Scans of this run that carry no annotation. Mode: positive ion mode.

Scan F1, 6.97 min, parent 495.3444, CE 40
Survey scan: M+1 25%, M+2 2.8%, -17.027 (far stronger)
55.0361[3%]
55.0395[2%]
64.0600[1%]
86.0972[1%]
96.8743[1%]
104.1069[1%]
184.0735[2%]
200.8977[1%]
297.1692[1%]
300.9753[2%]
308.8134[1%]
321.7458[1%]
359.2171[14%]
360.2190[2%]
375.1804[2%]
449.2196[3%]
477.2815[3%]
495.3502[100%]

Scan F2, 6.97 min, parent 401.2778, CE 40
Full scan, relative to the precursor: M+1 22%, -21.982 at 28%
64.9781[1%]
70.0657[1%]
86.0969[1%]
109.1014[1%]
114.0916[1%]
119.0859[1%]
121.1011[1%]
143.0714[1%]
147.0806[1%]
193.0962[2%]
225.1651[1%]
271.1690[1%]
300.9673[2%]
333.2024[1%]
340.2242[1%]
369.2037[1%]
383.2700[1%]
383.3214[1%]
401.2776[100%]

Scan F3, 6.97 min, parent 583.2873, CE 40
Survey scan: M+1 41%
64.9778[4%]
90.9768[2%]
133.0494[1%]
152.1559[1%]
198.9747[2%]
215.7807[17%]
292.2292[2%]
300.9657[5%]
491.2426[2%]
583.2821[100%]

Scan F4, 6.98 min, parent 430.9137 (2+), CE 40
69.0705[10%]
81.0705[5%]
83.0859[6%]
84.0811[5%]
90.9771[87%]
93.0701[4%]
95.0858[4%]
97.1014[5%]
98.9846[28%]
107.0854[6%]
110.0965[7%]
119.0853[5%]
121.1011[4%]
133.1014[5%]
147.1165[4%]
158.9642[42%]
187.1484[14%]
213.3269[38%]
222.1857[5%]
224.2372[26%]
225.2413[7%]
226.9516[100%]
250.2534[6%]
262.2166[33%]
263.2207[7%]
300.9490[8%]
398.2310[5%]
399.2494[7%]

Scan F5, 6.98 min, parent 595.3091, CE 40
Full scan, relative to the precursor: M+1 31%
64.9780[4%]
90.9769[3%]
136.8891[2%]
203.0516[3%]
215.0246[3%]
215.0451[28%]
245.0640[12%]
249.1801[2%]
283.0168[2%]
289.0531[37%]
300.9481[3%]
329.2439[2%]
347.2541[5%]
497.2323[5%]
551.3142[6%]
577.2891[4%]
595.3055[100%]

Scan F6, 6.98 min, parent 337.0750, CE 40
216.8707[22%]
300.9648[6%]
337.0760[100%]

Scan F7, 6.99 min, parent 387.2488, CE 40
62.9824[7%]
73.0473[5%]
79.0546[4%]
91.0575[5%]
93.0707[2%]
105.0702[100%]
106.0733[3%]
285.0101[3%]
300.9749[3%]
341.2376[2%]
355.0703[11%]
356.0698[3%]
369.2366[6%]

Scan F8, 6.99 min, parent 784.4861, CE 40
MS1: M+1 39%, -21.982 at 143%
57.0707[3%]
69.0705[4%]
86.0969[17%]
124.9377[45%]
125.0000[9%]
126.9168[3%]
142.9476[9%]
142.9594[3%]
146.9821[13%]
159.9557[3%]
176.9924[3%]
184.0736[43%]
198.9745[3%]
300.9605[11%]
360.2903[3%]
381.2003[3%]
448.2167[3%]
461.2041[100%]
462.2074[6%]
557.9541[3%]
601.5104[5%]
709.8518[3%]
725.5012[9%]
755.2620[3%]
784.4763[57%]

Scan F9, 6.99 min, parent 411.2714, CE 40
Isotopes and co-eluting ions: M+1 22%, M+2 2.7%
97.0650[1%]
109.0651[1%]
216.0512[2%]
411.2715[100%]

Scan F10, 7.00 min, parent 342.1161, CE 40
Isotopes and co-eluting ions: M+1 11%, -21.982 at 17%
57.0705[1%]
84.9599[1%]
90.9771[1%]
181.0502[2%]
226.2538[1%]
283.2635[1%]
300.9433[2%]
300.9864[2%]
342.1161[100%]

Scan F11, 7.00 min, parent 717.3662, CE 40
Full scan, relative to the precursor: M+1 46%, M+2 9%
87.9619[2%]
128.9402[2%]
216.7542[2%]
300.9410[8%]
300.9842[11%]
393.2612[3%]
427.8234[2%]
555.2357[2%]
555.3146[29%]
709.4036[3%]
709.5190[4%]
717.3593[100%]

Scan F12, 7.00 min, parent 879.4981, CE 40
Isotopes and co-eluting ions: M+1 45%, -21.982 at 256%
124.9378[6%]
142.9484[3%]
268.9789[6%]
283.0183[5%]
286.9904[100%]
300.9665[7%]
305.0008[5%]
437.2035[4%]
461.2036[6%]
879.4968[39%]

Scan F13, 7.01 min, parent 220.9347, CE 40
57.0707[6%]
58.0659[60%]
74.0606[3%]
90.9771[100%]
133.1012[2%]
137.0596[3%]
138.0914[2%]
148.0757[4%]
160.0757[5%]
161.0963[4%]
165.0547[9%]
179.1065[7%]

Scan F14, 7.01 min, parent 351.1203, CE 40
56.9655[28%]
71.9526[4%]
90.9772[34%]
93.0704[4%]
97.9680[5%]
110.9757[8%]
127.0069[9%]
145.0172[9%]
191.1044[36%]
195.1001[9%]
199.0645[5%]
218.8690[4%]
220.9351[6%]
241.1119[11%]
259.0860[6%]
259.1225[5%]
263.1290[100%]
264.1325[7%]
281.1100[4%]
281.1425[81%]
282.1467[5%]
282.9051[18%]
295.1586[5%]
300.9161[5%]
319.1927[11%]
333.1715[29%]
337.2038[9%]
351.1209[72%]

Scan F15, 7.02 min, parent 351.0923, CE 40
56.9656[26%]
71.9526[4%]
90.9772[22%]
97.9679[5%]
110.9757[7%]
127.0068[8%]
128.9861[6%]
145.0172[11%]
171.0337[3%]
185.0493[3%]
191.1043[29%]
195.0994[7%]
199.0655[4%]
215.0089[12%]
220.9357[4%]
239.0952[5%]
240.1044[4%]
241.0763[3%]
241.1108[6%]
263.1297[100%]
281.1424[86%]
282.1471[3%]
282.9060[12%]
295.1592[7%]
315.1634[4%]
319.1944[9%]
333.1720[25%]
337.2052[7%]

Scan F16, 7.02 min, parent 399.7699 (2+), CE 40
56.9656[31%]
57.0706[8%]
70.0657[9%]
71.0736[8%]
81.0702[6%]
86.0969[62%]
124.9998[17%]
163.0157[22%]
184.0733[7%]
216.9029[11%]
216.9295[17%]
300.9673[7%]
313.2047[12%]
319.1942[17%]
320.1971[13%]
321.2105[63%]
322.2114[12%]
336.2215[8%]
337.2035[13%]
338.2078[10%]
339.2205[100%]
340.2248[16%]
353.2353[9%]
354.2297[13%]
363.2983[6%]
381.3054[7%]
478.3289[97%]
479.3315[38%]

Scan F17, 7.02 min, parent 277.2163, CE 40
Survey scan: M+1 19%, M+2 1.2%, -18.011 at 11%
55.0550[6%]
57.0343[3%]
67.0549[12%]
69.0706[5%]
71.0498[4%]
79.0548[18%]
81.0705[16%]
83.0860[4%]
91.0547[8%]
93.0703[28%]
95.0860[15%]
105.0702[7%]
107.0859[19%]
109.1016[8%]
119.0857[6%]
121.1014[17%]
131.0861[4%]
133.1011[6%]
135.1169[16%]
145.1010[3%]
147.1165[6%]
149.1326[11%]
159.1171[3%]
161.1322[3%]
173.1319[3%]
241.1949[3%]
259.2056[8%]
277.2153[100%]

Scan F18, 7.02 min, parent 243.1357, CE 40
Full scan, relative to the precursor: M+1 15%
57.0706[1%]
229.0746[2%]
243.1354[100%]

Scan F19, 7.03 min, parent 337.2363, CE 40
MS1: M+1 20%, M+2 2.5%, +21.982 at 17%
55.0549[71%]
57.0706[37%]
67.0548[68%]
69.0703[100%]
70.0655[31%]
74.0014[27%]
81.0705[72%]
83.0859[52%]
93.0702[55%]
95.0859[76%]
97.1016[29%]
107.0855[36%]
109.1012[34%]
111.0807[52%]
111.9413[30%]
149.1329[27%]
232.7437[27%]
261.0920[33%]
300.9766[85%]
311.0466[45%]
325.1323[33%]

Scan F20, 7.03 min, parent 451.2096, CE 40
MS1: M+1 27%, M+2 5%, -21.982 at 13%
64.9780[1%]
80.9480[1%]
90.9771[1%]
214.0685[1%]
214.1008[3%]
214.1406[3%]
214.1791[1%]
214.2102[1%]
282.3166[1%]
300.9660[2%]
303.1227[1%]
407.2309[1%]
433.3454[1%]
451.2092[100%]

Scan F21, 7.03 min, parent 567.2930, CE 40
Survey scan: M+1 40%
63.0299[3%]
63.0340[2%]
90.9771[5%]
158.9643[2%]
163.1118[2%]
226.9515[4%]
300.9456[1%]
323.1855[1%]
362.9252[1%]
567.2915[100%]

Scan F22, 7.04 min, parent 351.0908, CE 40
56.9655[21%]
71.9519[4%]
90.9770[19%]
97.9678[5%]
110.9757[7%]
127.0067[9%]
128.9846[4%]
145.0174[9%]
163.0265[3%]
191.1044[30%]
195.0996[9%]
215.0615[10%]
215.0873[3%]
220.9325[3%]
239.0939[4%]
240.1007[3%]
241.1086[3%]
263.1295[97%]
264.1307[4%]
279.1237[4%]
281.1423[86%]
282.1456[6%]
282.9052[12%]
295.1582[5%]
319.1926[8%]
333.1711[26%]
337.2043[5%]
351.0858[100%]

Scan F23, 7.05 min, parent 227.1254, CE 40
90.9769[100%]
158.9640[19%]
215.1081[3%]
227.1238[19%]

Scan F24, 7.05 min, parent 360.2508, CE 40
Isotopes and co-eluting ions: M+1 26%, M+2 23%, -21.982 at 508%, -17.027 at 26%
62.9824[1%]
67.0549[1%]
69.0705[1%]
70.0657[3%]
71.0863[1%]
72.0811[1%]
81.0707[2%]
84.9603[1%]
91.0545[1%]
105.0699[1%]
109.0651[1%]
119.0857[2%]
255.1731[2%]
270.2795[1%]
271.7700[1%]
290.1730[1%]
292.2251[1%]
300.9441[1%]
300.9803[2%]
304.1128[2%]
360.2545[100%]

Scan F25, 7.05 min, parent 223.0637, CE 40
73.0474[11%]
81.0704[2%]
83.0495[2%]
84.9602[4%]
90.9767[3%]
91.0573[6%]
93.0703[2%]
95.0859[2%]
105.0702[2%]
121.1012[2%]
133.1010[5%]
135.1169[2%]
150.1275[4%]
167.0862[2%]
191.0011[11%]
191.1053[5%]
192.1387[2%]
195.0803[2%]
207.0326[19%]
208.9884[2%]
209.0117[78%]
210.0137[3%]
215.8282[8%]
215.8544[2%]
223.0636[100%]

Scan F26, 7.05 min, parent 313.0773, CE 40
57.0706[3%]
73.0475[9%]
81.0704[3%]
91.0583[4%]
95.0861[3%]
216.2464[6%]
225.0432[2%]
248.9882[2%]
265.0200[5%]
266.9993[19%]
268.0004[3%]
277.2156[2%]
281.0509[11%]
283.0305[24%]
284.0296[4%]
297.0459[6%]
299.0617[100%]
300.0622[15%]

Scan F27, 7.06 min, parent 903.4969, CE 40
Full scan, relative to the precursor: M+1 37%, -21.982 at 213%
124.9378[6%]
142.9478[2%]
213.7723[21%]
213.7983[6%]
268.9799[5%]
286.9902[100%]
300.9559[7%]
305.0019[5%]
461.2036[9%]
903.4938[33%]

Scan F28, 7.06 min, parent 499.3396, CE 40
56.9656[2%]
64.9780[2%]
90.9772[31%]
98.9756[3%]
124.9916[2%]
143.0017[3%]
158.9645[14%]
182.9034[2%]
194.8277[2%]
195.0042[3%]
206.2079[1%]
209.8257[2%]
215.1436[10%]
215.1703[8%]
226.9519[32%]
226.9756[3%]
300.9717[5%]
499.3457[100%]

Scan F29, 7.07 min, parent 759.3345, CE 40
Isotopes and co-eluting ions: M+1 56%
60.0815[3%]
86.0969[20%]
125.0000[17%]
145.0279[2%]
177.0542[3%]
184.0734[100%]
185.0769[8%]
215.2079[8%]
251.0907[2%]
759.3319[18%]

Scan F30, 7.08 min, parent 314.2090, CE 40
57.0705[3%]
60.0452[11%]
67.0549[4%]
73.0475[10%]
81.0705[3%]
91.0579[5%]
95.0857[3%]
215.2464[6%]
215.2726[13%]
223.0631[4%]
225.0436[5%]
232.9309[3%]
266.0230[5%]
267.9992[18%]
268.9977[6%]
279.2310[3%]
282.0521[13%]
282.9056[5%]
283.1595[9%]
284.0306[22%]
285.0299[7%]
298.0474[6%]
299.0607[6%]
300.0624[95%]
300.9545[5%]
301.0594[37%]
301.1691[7%]
314.2094[100%]

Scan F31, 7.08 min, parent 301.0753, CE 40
55.0549[38%]
56.9655[47%]
81.0705[52%]
84.9602[57%]
95.0860[44%]
109.1011[89%]
113.0947[33%]
119.0860[42%]
131.0859[100%]
133.1013[36%]
145.1019[41%]
174.1280[59%]
185.1346[41%]
245.0789[80%]
255.1272[57%]
283.2066[42%]
286.0471[58%]
287.0262[45%]

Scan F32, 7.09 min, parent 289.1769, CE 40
90.9770[100%]
217.0480[3%]
220.9346[59%]
257.0635[2%]
289.1769[38%]

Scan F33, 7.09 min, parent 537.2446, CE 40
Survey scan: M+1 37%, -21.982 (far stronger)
62.9825[5%]
71.9827[3%]
87.9774[3%]
117.0035[1%]
142.0630[2%]
161.0662[3%]
172.0344[2%]
184.0742[1%]
187.0462[1%]
192.0401[1%]
207.0502[1%]
209.0661[3%]
213.7515[1%]
220.0345[3%]
260.1348[2%]
263.1124[1%]
286.1140[1%]
291.1068[1%]
296.1004[1%]
300.9805[1%]
308.1347[3%]
334.1138[1%]
340.1990[3%]
356.1340[1%]
388.1999[1%]
470.2405[1%]
509.2517[2%]
537.2440[100%]

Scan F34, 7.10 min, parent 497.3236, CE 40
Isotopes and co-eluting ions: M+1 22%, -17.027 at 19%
90.9771[3%]
104.1072[3%]
155.8165[2%]
156.9552[3%]
184.0734[5%]
195.0034[5%]
215.7587[21%]
215.7842[3%]
300.9823[4%]
479.2906[2%]
497.3263[100%]

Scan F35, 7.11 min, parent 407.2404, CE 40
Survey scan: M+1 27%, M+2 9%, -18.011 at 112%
56.9654[1%]
71.9598[1%]
72.0813[1%]
81.0702[1%]
86.0966[1%]
95.0858[2%]
105.0698[2%]
107.0858[1%]
121.0647[1%]
192.7941[1%]
209.1295[1%]
300.9505[2%]
300.9859[1%]
333.1694[1%]
339.1523[2%]
343.2218[1%]
355.2567[1%]
375.2529[1%]
389.2286[2%]
407.2379[100%]

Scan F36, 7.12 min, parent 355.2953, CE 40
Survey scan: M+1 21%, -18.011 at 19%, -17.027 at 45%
55.0194[5%]
55.0558[5%]
57.0715[4%]
58.0668[8%]
69.0723[6%]
70.0627[19%]
70.0676[48%]
73.0495[8%]
83.0827[4%]
83.0890[5%]
88.0726[4%]
88.0796[5%]
91.0541[4%]
91.0617[4%]
95.0823[4%]
97.0978[4%]
121.0972[4%]
140.0666[7%]
214.1897[6%]
214.2162[4%]
223.2059[4%]
285.0099[7%]
290.2477[6%]
308.2581[39%]
309.2949[4%]
337.2847[100%]
338.2907[12%]
355.2944[58%]

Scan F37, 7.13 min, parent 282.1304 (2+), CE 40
55.0550[13%]
57.0707[14%]
69.0705[21%]
71.0861[7%]
72.0814[15%]
81.0703[8%]
83.0861[19%]
91.0548[12%]
93.0702[7%]
95.0859[11%]
97.1017[15%]
109.1013[6%]
111.1168[7%]
120.0811[10%]
121.1008[8%]
135.1165[6%]
149.1325[7%]
215.5496[22%]
247.2418[14%]
250.1779[8%]
265.2531[16%]
266.1179[28%]
266.6197[7%]
275.1229[100%]
275.6246[28%]
282.1311[20%]
284.1281[7%]
300.0616[6%]

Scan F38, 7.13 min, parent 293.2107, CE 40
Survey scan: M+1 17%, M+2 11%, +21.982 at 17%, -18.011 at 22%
55.0550[2%]
67.0549[2%]
69.0706[1%]
71.0858[1%]
79.0548[2%]
81.0704[3%]
83.0856[1%]
90.9772[2%]
91.0546[1%]
93.0704[2%]
95.0494[3%]
95.0859[2%]
105.0702[1%]
107.0493[2%]
107.0859[2%]
108.0575[1%]
109.0649[1%]
121.0649[4%]
121.1005[1%]
135.1170[1%]
151.1120[1%]
156.9542[1%]
164.1203[1%]
165.1269[2%]
177.1273[1%]
275.2009[2%]
277.2155[2%]
293.2095[100%]

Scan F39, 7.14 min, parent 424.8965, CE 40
55.0548[2%]
56.9657[3%]
69.0702[2%]
81.0704[4%]
84.0817[3%]
90.9771[100%]
93.0702[2%]
95.0858[3%]
105.0703[4%]
121.1010[2%]
165.0909[3%]
220.9346[52%]
257.1151[4%]
288.8850[4%]
288.9220[77%]
289.1755[3%]
300.9609[15%]
339.1902[2%]
357.2011[49%]
375.1817[3%]
393.1991[9%]
411.2058[7%]

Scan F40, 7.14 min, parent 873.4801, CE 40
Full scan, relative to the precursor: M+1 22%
104.0140[11%]
136.9310[100%]
154.9417[89%]
172.9526[44%]
182.9968[10%]
196.9535[13%]
298.9849[46%]
300.9594[52%]
301.0168[14%]
313.2711[10%]
316.9938[36%]
319.1943[36%]
337.2039[21%]
528.3300[11%]
597.1239[12%]
709.8531[12%]
842.6559[11%]
873.4829[93%]

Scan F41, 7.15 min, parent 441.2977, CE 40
55.0548[39%]
64.9780[43%]
69.0705[45%]
81.0702[41%]
83.0863[42%]
90.9770[83%]
93.0702[65%]
95.0854[36%]
118.0533[32%]
133.1008[35%]
137.1097[34%]
145.1016[67%]
153.0995[62%]
172.0464[42%]
235.1052[40%]
300.9727[75%]
305.1478[51%]
359.0762[52%]
374.2306[68%]
391.1737[35%]
395.2154[100%]
415.1383[40%]
423.2131[84%]
423.3369[45%]
424.3538[92%]

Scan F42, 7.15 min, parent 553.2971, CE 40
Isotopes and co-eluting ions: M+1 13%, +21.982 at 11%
64.9780[3%]
86.0968[3%]
90.9765[3%]
120.9328[1%]
124.9992[2%]
184.0729[8%]
185.0757[2%]
217.1647[6%]
217.1911[6%]
277.2411[1%]
300.9630[4%]
391.2433[3%]
417.1564[2%]
422.8846[2%]
485.1376[3%]
522.1496[2%]
553.2966[100%]

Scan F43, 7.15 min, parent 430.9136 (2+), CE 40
69.0702[2%]
73.0473[3%]
81.0703[3%]
90.9771[93%]
93.0702[3%]
119.0854[3%]
121.1013[2%]
133.1007[3%]
145.1013[2%]
158.9641[46%]
216.9584[5%]
216.9849[8%]
224.2358[2%]
226.9516[100%]
227.9540[3%]
258.1853[2%]
262.2163[3%]
300.9576[4%]
344.9743[5%]
399.2476[5%]
408.7119[3%]
412.3584[16%]
413.3596[4%]
415.0359[2%]

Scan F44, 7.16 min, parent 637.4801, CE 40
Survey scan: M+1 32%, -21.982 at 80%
255.9631[3%]
300.9368[5%]
300.9799[7%]
480.9480[4%]
511.6871[3%]
574.9214[3%]
637.4853[100%]

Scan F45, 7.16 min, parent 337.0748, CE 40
214.7324[8%]
300.9690[3%]
337.0751[100%]

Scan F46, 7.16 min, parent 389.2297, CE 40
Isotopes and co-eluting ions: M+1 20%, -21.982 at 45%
105.0697[1%]
177.0541[1%]
245.1040[1%]
300.9407[1%]
300.9819[1%]
357.2023[2%]
375.2007[1%]
389.2283[100%]

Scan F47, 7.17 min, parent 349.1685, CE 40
56.9656[6%]
82.9452[2%]
84.9602[7%]
216.0940[9%]
238.0518[2%]
245.1213[3%]
263.1319[2%]
291.1268[2%]
299.1979[3%]
317.1419[10%]
317.2094[10%]
323.1516[2%]
331.2241[3%]
335.1529[100%]
335.1979[4%]
336.1558[7%]

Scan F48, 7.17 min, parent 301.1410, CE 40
70.0655[3%]
214.7950[15%]
301.1401[100%]

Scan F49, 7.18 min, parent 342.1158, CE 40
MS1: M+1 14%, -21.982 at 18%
53.9552[1%]
68.0498[1%]
69.0708[1%]
90.9770[1%]
133.1012[1%]
181.0499[2%]
274.7141[1%]
283.2641[1%]
300.9735[1%]
328.0683[1%]
342.1161[100%]

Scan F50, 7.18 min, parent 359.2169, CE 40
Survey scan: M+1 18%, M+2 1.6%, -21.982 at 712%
215.1385[1%]
215.1655[1%]
229.1177[3%]
341.2072[1%]
359.2163[100%]

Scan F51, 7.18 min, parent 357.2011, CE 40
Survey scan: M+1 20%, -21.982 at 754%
62.9823[1%]
73.0473[1%]
90.9771[7%]
91.0575[1%]
217.0813[5%]
217.8863[2%]
220.9346[4%]
227.1757[1%]
243.0970[3%]
245.1043[1%]
257.1125[3%]
288.9219[4%]
339.1942[1%]
339.2990[1%]
357.2009[100%]

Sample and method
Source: Triticum aestivum
Acquired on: Thermo Q Exactive HF-X Orbitrap
Sample: strain: Zhoumai 22; material: grain; extract: 80% methanol; method: positive polarity, C18; sample source: wheat grains; cultivar: ZM22
Data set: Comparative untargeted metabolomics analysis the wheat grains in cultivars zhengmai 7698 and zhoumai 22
